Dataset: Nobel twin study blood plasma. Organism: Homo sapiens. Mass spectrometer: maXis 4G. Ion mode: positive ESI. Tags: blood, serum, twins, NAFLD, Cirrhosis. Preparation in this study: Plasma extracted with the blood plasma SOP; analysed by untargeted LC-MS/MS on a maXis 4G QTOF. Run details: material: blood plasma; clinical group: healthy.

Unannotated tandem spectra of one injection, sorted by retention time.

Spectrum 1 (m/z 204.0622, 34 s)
84.9426|0.258
84.9593|0.748
97.9688|0.138
103.0969|0.207
118.9451|0.226
136.9504|0.138
158.9780|0.189
164.9509|0.189
174.9675|0.207
176.9815|0.107
177.9871|0.126
185.1211|0.113
188.0859|0.251
204.0644|1.000

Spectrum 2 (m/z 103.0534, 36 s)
84.9598|0.101
103.0532|1.000

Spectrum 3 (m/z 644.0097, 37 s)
125.0235|0.139
154.0844|0.122
210.0431|0.108
236.9585|0.115
260.0213|0.101
281.9626|0.105
293.9865|0.108
325.0433|0.150
360.9587|0.167
386.0218|0.164
462.8888|0.125
466.9902|0.115
516.0454|0.108
644.0107|1.000

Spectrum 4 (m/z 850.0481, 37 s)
219.0211|0.096
246.9240|0.145
317.9367|0.087
338.0542|0.149
431.9402|0.078
450.7581|0.085
477.7209|0.102
543.9568|0.140
675.9351|0.082
676.0039|0.120
695.9838|0.151
807.9998|1.000
809.0060|0.187
850.0434|0.232

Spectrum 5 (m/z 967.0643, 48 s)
267.0025|0.163
342.9279|0.147
424.0020|0.127
432.9553|0.122
513.8179|0.135
528.9165|0.143
624.8901|0.139
635.9867|0.139
655.9630|0.131
670.9909|0.171
805.8810|0.143
922.0002|1.000
923.0056|0.457
924.0192|0.155

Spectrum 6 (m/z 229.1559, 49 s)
77.9626|0.151
85.1066|0.174
100.0763|0.121
125.9823|0.189
141.9611|0.212
163.9701|0.129
176.9642|0.125
185.0671|0.133
187.1189|0.174
190.9704|0.148
192.1797|0.201
201.1605|0.133
225.0253|0.136
229.1528|1.000

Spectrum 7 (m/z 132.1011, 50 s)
84.9608|0.204
86.0955|1.000
87.0560|0.086
103.0545|0.418
104.0564|0.086
113.0605|0.209
132.1020|0.703

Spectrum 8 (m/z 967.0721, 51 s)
175.0517|0.079
203.0496|0.082
210.0544|0.111
259.9374|0.082
421.9944|0.144
514.8878|0.109
590.8202|0.076
678.9628|0.076
760.0411|0.100
853.2656|0.076
880.0331|0.091
899.7302|0.076
922.0127|1.000
923.0225|0.094

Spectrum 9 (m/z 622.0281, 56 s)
164.9543|0.024
165.9422|0.024
186.9620|0.032
245.9353|0.030
250.9165|0.026
287.9464|0.026
290.0107|0.033
351.9575|0.035
393.9676|0.035
415.9723|0.025
475.9912|0.032
477.9821|0.052
540.0157|0.106
622.0289|1.000

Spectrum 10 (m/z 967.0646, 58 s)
166.0873|0.126
229.9296|0.130
334.7854|0.163
340.9284|0.146
411.9370|0.118
500.7380|0.122
505.1313|0.154
523.9539|0.126
566.9489|0.122
680.3721|0.146
685.0077|0.244
854.8806|0.122
922.0096|1.000
922.9990|0.415

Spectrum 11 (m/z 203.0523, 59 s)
84.9582|0.658
85.0270|0.141
104.9855|0.161
112.9578|0.134
122.0581|0.148
134.9566|0.134
134.9860|0.195
136.9553|0.185
141.9583|1.000
145.0640|0.416
159.9710|0.718
160.9733|0.242
160.9934|0.221
163.0226|0.144

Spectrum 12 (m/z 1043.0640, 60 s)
122.0590|0.147
126.1001|0.132
127.0278|0.117
210.0475|0.196
299.9234|0.117
333.2520|0.143
548.1177|0.147
604.9252|0.136
828.4554|0.125
849.3663|0.226
879.9309|0.147
922.0089|0.162
938.8111|0.147
943.9976|1.000

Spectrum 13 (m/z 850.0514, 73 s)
138.0567|0.160
146.0202|0.110
210.0531|0.150
248.9196|0.100
319.9295|0.122
400.9589|0.127
440.9811|0.097
471.9832|0.147
563.9570|0.100
610.8255|0.110
658.4088|0.110
678.0007|0.125
752.4225|0.110
808.0043|1.000

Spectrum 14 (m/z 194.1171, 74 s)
78.9958|0.088
112.9700|0.092
120.0470|0.164
134.0335|0.074
134.9786|0.092
135.0436|0.432
135.9420|0.099
137.0649|0.111
138.0650|0.102
149.9455|0.129
150.9886|0.074
160.0689|0.097
164.9838|0.097
194.1199|1.000

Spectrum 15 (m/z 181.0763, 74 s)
97.9694|0.275
110.0714|0.170
111.0540|0.105
115.0301|0.103
125.0194|0.079
128.9694|0.107
136.9505|0.073
138.0630|0.079
141.8780|0.077
141.9586|0.897
157.9206|0.084
157.9712|0.105
159.9699|0.620
181.0728|1.000

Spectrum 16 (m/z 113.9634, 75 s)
90.9482|0.255
97.0658|0.130
99.0039|0.165
100.9425|0.078
113.9632|1.000

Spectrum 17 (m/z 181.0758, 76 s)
75.0434|0.073
89.9493|0.073
97.9682|0.105
111.9421|0.080
112.9615|0.094
113.9629|0.249
118.9385|0.125
123.1185|0.089
138.0784|0.114
141.9573|0.628
156.1361|0.116
159.9700|1.000
162.0870|0.105
181.0723|0.967

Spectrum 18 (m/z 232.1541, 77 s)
84.9590|0.098
85.0245|0.114
115.0541|0.101
117.9329|0.101
130.0669|0.111
142.0564|0.111
143.9958|0.202
162.9658|0.134
173.0829|0.127
176.9611|0.134
200.0893|0.094
200.9507|0.124
230.2177|0.107
232.1559|1.000

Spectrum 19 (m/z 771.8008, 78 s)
110.0695|0.105
190.0871|0.117
219.0846|0.120
245.0770|0.177
262.1302|0.117
296.1355|0.111
490.9717|0.122
492.0521|0.105
535.2177|0.120
552.1959|0.117
576.9362|0.140
586.7426|0.117
712.2769|0.128
771.7981|1.000

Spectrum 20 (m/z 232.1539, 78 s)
83.0100|0.128
84.9264|0.109
85.0271|0.729
118.9403|0.091
131.9760|0.181
162.9008|0.117
188.0788|0.147
189.1246|0.113
204.0554|0.117
211.0118|0.125
211.0712|0.193
214.1477|0.147
216.0783|0.151
232.1578|1.000

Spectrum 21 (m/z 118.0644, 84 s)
78.9882|0.026
90.0445|0.018
115.0542|0.028
118.0648|1.000

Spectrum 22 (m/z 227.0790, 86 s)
116.9730|0.134
117.9568|0.134
125.9639|0.156
136.0747|0.130
141.1028|0.167
145.9235|0.192
161.0522|0.145
163.9418|0.319
167.0858|0.174
179.9777|0.141
184.9957|0.134
186.9802|0.156
206.0821|0.138
227.0799|1.000

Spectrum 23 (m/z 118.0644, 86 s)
107.0166|0.017
113.9628|0.018
115.0544|0.017
118.0644|1.000

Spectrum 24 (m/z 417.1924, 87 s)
109.0586|0.174
127.0870|0.667
146.0612|0.248
155.0829|0.353
156.0736|0.260
157.0746|0.151
188.0688|1.000
190.0925|0.198
205.1020|0.209
209.1030|0.174
215.0514|0.178
279.0598|0.202
305.0182|0.159
389.1856|0.155

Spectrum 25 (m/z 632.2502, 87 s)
132.0820|0.165
146.0594|0.315
174.0213|0.121
188.0702|0.739
189.0754|0.233
205.0959|1.000
243.0429|0.287
261.0535|0.209
283.3357|0.132
429.0958|0.165
447.1328|0.488
451.1404|0.127
461.1265|0.114
629.2563|0.111

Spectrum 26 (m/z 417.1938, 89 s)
110.0694|0.155
127.0336|0.181
127.0855|1.000
144.0871|0.184
155.0820|0.716
156.0767|0.262
185.0934|0.251
188.0673|0.247
228.0906|0.196
234.0821|0.129
245.9975|0.133
252.1353|0.251
272.1107|0.181
395.1856|0.133

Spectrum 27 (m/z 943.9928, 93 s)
168.0584|0.106
175.0360|0.170
182.0625|0.096
235.1632|0.101
240.1373|0.109
257.9846|0.167
396.9166|0.089
413.1401|0.084
576.1862|0.086
619.2537|0.109
724.0222|0.111
748.9835|0.132
888.0802|0.114
943.9913|1.000

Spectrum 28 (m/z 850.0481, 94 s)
154.9958|0.096
236.9614|0.066
283.0101|0.063
319.9356|0.086
369.0105|0.062
382.9860|0.068
398.1144|0.068
398.8909|0.057
474.0074|0.084
658.4223|0.093
675.9965|0.135
807.9288|0.071
808.0016|1.000
809.0050|0.323

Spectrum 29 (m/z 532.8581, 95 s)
102.0626|0.401
110.0699|1.000
171.0736|0.431
217.0854|0.788
218.0911|0.511
245.0760|0.730
256.0909|0.635
289.1385|0.525
348.6621|0.584
357.8881|0.394
403.1758|0.445
413.6692|0.394
450.6905|0.503
529.2584|0.460

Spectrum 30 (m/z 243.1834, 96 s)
84.9575|0.064
85.0275|0.237
102.0921|0.582
123.1148|0.154
123.9676|0.087
145.0512|0.090
158.0854|0.070
159.9745|0.068
185.0795|0.132
204.9780|0.072
207.1425|0.090
215.0892|0.109
227.1123|0.066
243.1826|1.000

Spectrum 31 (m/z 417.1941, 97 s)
127.0868|0.737
155.0822|1.000
156.0879|0.513
177.1278|0.211
185.0956|0.285
213.0862|0.333
253.0916|0.276
271.1049|0.211
272.0536|0.237
277.1138|0.228
286.0744|0.206
378.8653|0.237
408.6865|0.206
417.1926|0.460

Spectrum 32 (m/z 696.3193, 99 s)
127.0841|0.245
155.0787|0.583
185.0917|0.142
185.1061|0.144
197.1265|0.099
213.0890|0.314
284.1577|0.099
310.1439|0.204
367.1699|0.196
438.2472|0.129
466.2298|1.000
535.1031|0.103
622.0869|0.118
696.3184|0.998

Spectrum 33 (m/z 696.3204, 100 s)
127.0867|0.613
145.9650|0.102
155.0809|0.292
209.1376|0.109
214.0971|0.127
231.0979|0.199
244.8331|0.104
310.1339|0.380
330.1664|0.158
367.1608|0.317
371.8937|0.124
438.2329|0.271
466.2343|0.480
696.3161|1.000

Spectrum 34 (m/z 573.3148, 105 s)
112.0848|0.065
155.0814|0.045
166.0854|0.051
192.1127|0.047
193.1447|0.044
195.1122|0.077
237.1339|0.042
320.1709|0.053
321.1685|0.042
409.2312|0.053
417.2076|0.053
426.2492|0.055
557.2901|0.052
573.3137|1.000

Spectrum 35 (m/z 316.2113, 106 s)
102.0916|0.527
115.0398|0.104
123.1161|0.048
144.1021|0.047
166.0852|0.059
190.0721|0.054
193.0143|0.045
195.0976|0.068
234.9376|0.056
247.0493|0.065
277.0942|0.054
306.9883|0.063
314.1257|0.095
316.2141|1.000

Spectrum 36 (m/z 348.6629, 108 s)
84.0826|0.132
127.0883|0.326
141.1031|0.141
143.0794|0.129
155.0878|0.118
159.0350|0.121
188.0413|0.118
213.0877|0.225
223.1068|0.124
231.0973|1.000
259.0780|0.152
335.1581|0.135
336.0851|0.121
339.0930|0.146

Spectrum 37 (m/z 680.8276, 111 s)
129.1027|0.333
168.0754|0.172
173.0916|0.226
204.0929|0.195
218.0725|0.134
225.0957|0.138
304.8305|0.142
338.1394|0.249
385.8711|0.142
415.9706|0.180
604.1860|0.165
625.2225|0.172
643.0429|0.146
680.8305|1.000

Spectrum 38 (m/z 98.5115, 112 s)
77.9980|0.333
82.9985|0.220
87.0038|1.000
88.9944|0.076
96.0096|0.182

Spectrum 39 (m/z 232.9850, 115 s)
84.9597|0.190
89.0594|0.105
109.0754|0.093
117.9572|0.090
125.9879|0.127
132.9568|0.088
133.0856|0.081
153.0315|0.193
165.0892|0.093
177.0128|0.098
189.1120|0.095
207.9736|0.105
214.1510|0.100
232.9862|1.000

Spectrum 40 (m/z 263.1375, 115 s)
110.9750|0.064
132.9441|0.070
146.9044|0.085
149.0220|0.114
163.0012|0.074
169.0904|0.105
176.9767|0.068
178.0899|0.056
199.0288|0.109
227.9720|0.054
235.0915|0.068
239.0709|0.072
244.1362|0.054
263.1366|1.000

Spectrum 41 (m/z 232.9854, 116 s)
84.9564|0.137
116.0692|0.121
125.9402|0.081
125.9855|0.128
134.9875|0.095
153.0305|0.234
155.1055|0.086
163.0435|0.137
167.9475|0.086
197.1544|0.091
209.1430|0.114
218.0996|0.088
227.9759|0.144
232.9854|1.000

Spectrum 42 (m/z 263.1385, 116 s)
101.0593|0.059
109.0665|0.052
120.0789|0.127
141.9589|0.061
145.0571|0.064
146.0979|0.076
162.9995|0.053
177.0108|0.083
205.0438|0.061
205.0845|0.092
216.0201|0.046
243.0657|0.066
245.0661|0.077
263.1401|1.000

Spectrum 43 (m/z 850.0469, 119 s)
131.1175|0.082
213.1131|0.082
232.9855|0.197
319.9286|0.089
323.1344|0.095
355.8641|0.080
412.0883|0.078
431.9469|0.107
807.9216|0.097
808.0036|1.000
808.9869|0.189
813.1501|0.087
847.1050|0.082
850.0516|0.095

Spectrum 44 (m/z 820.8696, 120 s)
187.0696|0.447
208.0642|0.161
208.9774|0.158
339.3558|0.170
377.1666|0.295
378.1625|0.176
484.1802|0.149
501.0523|0.152
538.5694|0.155
661.5457|0.149
783.3493|0.208
806.0919|0.185
812.8675|0.143
820.8653|1.000

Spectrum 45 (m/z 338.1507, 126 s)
84.9591|0.172
119.8626|0.159
144.9524|0.154
146.0750|0.172
182.0932|0.220
259.0131|0.238
260.1181|0.150
266.1070|0.317
278.0668|0.198
293.1026|0.185
294.0889|0.189
313.0638|0.163
318.0485|0.159
338.1535|1.000

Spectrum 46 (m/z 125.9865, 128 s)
84.9593|1.000
99.0677|0.127
102.9694|0.084
107.0846|0.181
115.0004|0.101
116.0188|0.186

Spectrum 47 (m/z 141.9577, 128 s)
83.0852|0.534
95.0230|0.809
95.0867|0.562
97.9697|0.452
98.0593|0.630
116.9698|0.425
124.0833|0.356
125.0934|1.000
131.9752|0.411
133.0183|0.576
141.9580|0.521

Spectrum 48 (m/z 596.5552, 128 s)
121.0257|0.406
129.0994|0.453
140.0822|0.378
144.0624|0.466
165.1354|0.351
171.0319|0.378
186.0746|0.331
204.0874|0.358
210.1182|0.521
213.0328|0.358
264.1306|0.392
274.0892|1.000
275.0962|0.419
349.9385|0.385

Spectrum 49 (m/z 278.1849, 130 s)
120.0809|0.332
123.1177|0.243
149.0531|0.164
179.1243|0.142
180.0119|0.202
195.0996|0.146
202.0472|0.149
202.9868|0.142
231.1117|0.328
232.1143|0.202
253.0546|0.187
258.1659|0.284
261.2239|0.179
278.1884|1.000

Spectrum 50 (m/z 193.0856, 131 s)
99.0009|0.234
113.9629|0.139
116.9971|0.139
122.0385|0.218
123.9625|0.127
132.0011|0.163
133.0646|0.151
135.0417|0.322
150.0179|0.115
150.0876|0.119
168.0464|0.147
181.9888|0.147
188.9974|0.175
193.0894|1.000

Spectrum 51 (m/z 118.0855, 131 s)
76.9280|0.072
96.0039|0.057
101.0092|0.068
107.0258|0.076
112.9075|0.084
118.0856|1.000

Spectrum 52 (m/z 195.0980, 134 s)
114.9656|0.820
135.0416|0.940
138.0883|0.380
139.0712|0.840
153.0301|0.480
153.9324|0.740
155.9727|0.660
171.0406|0.720
177.1137|1.000
186.0879|0.960
188.9501|0.380

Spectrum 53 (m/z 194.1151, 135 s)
80.9459|0.282
93.0712|0.445
109.0949|0.291
122.0368|0.308
131.9581|0.248
135.0457|1.000
138.0645|0.316
148.9895|0.145
149.0098|0.214
156.0264|0.385
167.0273|0.239
175.1493|0.205
175.9434|0.231
176.9250|0.308

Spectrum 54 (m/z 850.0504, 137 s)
84.0818|0.109
126.0532|0.152
130.0938|0.114
137.0791|0.112
160.0421|0.109
227.9282|0.133
584.2417|0.119
592.9418|0.109
687.7914|0.157
752.3994|0.131
752.7280|0.176
808.0009|1.000
810.0555|0.109
850.0580|0.309

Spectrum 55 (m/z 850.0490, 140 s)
143.0605|0.137
248.0819|0.101
272.8451|0.106
318.1248|0.117
359.9411|0.142
390.0193|0.106
434.9485|0.132
590.1851|0.122
688.7402|0.127
704.0516|0.163
808.0020|1.000
809.0142|0.313
830.0746|0.124
850.0594|0.168

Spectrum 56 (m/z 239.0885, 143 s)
85.9622|0.100
98.9847|0.094
112.9884|0.143
118.0204|0.063
123.1183|0.126
147.0339|0.066
176.9835|0.080
179.0595|0.074
191.0216|0.091
197.1202|0.109
202.9447|0.080
214.9339|0.046
221.1539|0.089
239.0900|1.000

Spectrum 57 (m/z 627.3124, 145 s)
98.0607|0.135
146.0576|0.097
169.1321|0.264
197.1300|0.304
199.1050|0.171
227.1067|0.262
266.0827|0.120
316.1252|0.158
431.1965|0.198
435.5297|0.114
477.9836|0.120
528.2435|0.253
529.2655|0.152
627.3149|1.000

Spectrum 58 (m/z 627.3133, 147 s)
129.1012|0.109
169.1319|0.138
197.1270|0.178
198.1340|0.089
210.9888|0.067
227.0999|0.122
324.1535|0.073
413.1769|0.128
431.1920|0.304
528.2483|0.502
588.5168|0.065
596.8153|0.082
624.0198|0.099
627.3130|1.000

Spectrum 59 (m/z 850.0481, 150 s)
154.9970|0.077
173.1079|0.064
179.0686|0.064
181.0194|0.102
197.1608|0.067
245.9361|0.064
246.9196|0.116
526.6593|0.070
543.9739|0.085
807.9955|1.000
809.0000|0.214
840.7388|0.080
845.7210|0.080
850.0454|0.344

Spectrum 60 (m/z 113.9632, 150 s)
100.9883|0.055
113.9627|1.000
